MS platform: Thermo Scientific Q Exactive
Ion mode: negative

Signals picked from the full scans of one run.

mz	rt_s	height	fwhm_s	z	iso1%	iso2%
727.019	355	7.0e5	12	1	22	-
985.007	355	5.6e5	16	-	-	-
891.024	355	4.2e5	4	2	54	-
142.075	355	4.1e5	10	-	-	-
738.999	356	9.6e5	18	-	-	-
768.020	356	6.9e5	12	-	-	-
645.015	356	4.0e5	11	2	44	-
528.066	356	4.3e5	16	-	-	-
427.018	357	1.5e6	21	-	-	-
410.987	357	6.3e5	16	-	-	-
143.991	358	1.1e6	5	-	-	-
446.063	358	7.1e5	16	-	-	-
140.993	358	4.9e5	6	-	-	-
119.017	359	7.3e5	7	-	-	-
141.000	359	6.8e5	3	-	-	-
200.054	360	4.7e6	16	1	7	-
282.057	360	9.6e5	15	-	-	-
492.990	360	6.3e5	17	-	-	-
656.996	360	1.0e6	15	-	-	-
305.193	360	1.0e6	4	1	5	-
364.060	360	9.6e5	15	-	-	-
387.269	360	5.9e5	6	-	-	-
345.015	361	2.4e6	15	-	-	-
223.126	361	9.8e5	4	-	-	-
181.009	361	9.6e5	15	-	-	-
574.993	361	9.0e5	19	-	-	-
74.024	361	4.6e5	4	-	-	-
509.021	361	7.1e5	20	1	16	-
304.854	361	6.7e5	6	-	-	-
389.291	361	5.8e5	36	1	26	-
140.963	362	7.4e6	3	1	5	-
141.071	362	7.3e6	4	-	-	-
263.012	362	1.6e6	14	1	8	-
222.914	362	8.3e5	5	-	-	-
138.988	362	5.3e5	30	-	-	-
417.322	362	4.4e5	68	1	28	-
105.989	364	4.4e5	5	-	-	-
381.009	364	3.9e5	12	-	-	-
89.024	364	6.2e5	13	-	-	-
74.024	364	6.1e5	3	-	-	-
245.043	364	5.0e5	5	-	-	-
99.006	365	6.7e5	3	-	-	-
156.028	366	1.2e6	6	1	6	-
299.006	366	5.7e5	21	1	6	-
402.037	366	4.0e5	8	-	-	-
99.006	367	6.2e5	2	-	-	-
390.001	367	4.6e5	11	-	-	-
320.034	367	4.5e5	9	-	-	-
116.072	368	4.1e5	90	-	-	-
141.071	368	3.2e6	3	-	-	-
119.017	368	2.3e6	8	1	3	4
179.038	368	1.5e6	8	1	7	3
140.964	369	3.6e6	2	-	-	-
118.051	369	3.2e6	17	1	4	-
156.028	369	1.6e6	3	-	-	-
126.905	369	8.7e5	4	-	-	-
99.006	369	5.6e5	10	-	-	-
129.056	369	4.4e5	11	-	-	-
143.991	369	4.2e6	5	1	2	-
227.065	369	1.8e6	3	1	5	-
203.029	369	1.4e6	3	-	-	-
113.061	369	4.5e5	9	-	-	-
230.039	370	7.4e5	7	-	-	-
159.002	371	4.0e5	6	-	-	-
126.905	372	1.3e6	3	-	-	-
147.946	373	9.4e5	33	-	-	-
146.966	373	9.0e6	7	-	-	-
74.024	373	1.5e6	18	-	-	-
125.899	373	8.2e5	2	-	-	-
119.017	373	4.9e5	17	-	-	-
149.945	373	4.4e5	26	-	-	-
156.991	374	1.9e6	30	-	-	-
105.017	374	9.1e5	20	-	-	-
104.021	375	4.3e5	19	-	-	-
140.963	377	1.3e6	2	-	-	-
130.087	378	7.2e5	125	-	-	-
116.935	380	8.0e5	31	-	-	-
114.936	381	1.7e6	32	1	3	-
86.000	382	1.2e6	62	-	-	-
127.051	383	6.1e5	17	1	6	-
145.062	383	7.5e6	17	1	6	-
201.025	383	1.0e6	26	1	7	-
87.009	383	4.8e5	155	-	-	-
195.051	384	3.7e6	11	1	7	1
171.958	385	9.0e5	30	1	5	47
140.963	385	7.9e5	4	-	-	-
217.003	385	3.3e6	26	-	-	-
145.051	385	5.7e5	12	1	8	-
119.035	386	8.5e5	22	1	5	-
104.035	387	3.9e6	25	1	4	-
98.025	387	2.1e6	15	1	5	-
133.014	387	8.1e6	22	1	5	1
146.046	387	4.2e6	13	1	6	1
146.908	387	1.2e6	24	1	3	44
128.035	387	1.0e6	18	-	-	-
102.056	388	5.8e5	13	1	4	-
127.897	389	1.7e6	35	-	-	-
155.874	389	5.0e5	6	-	-	-
123.902	390	1.2e7	35	1	2	77
140.963	390	6.9e5	5	-	-	-
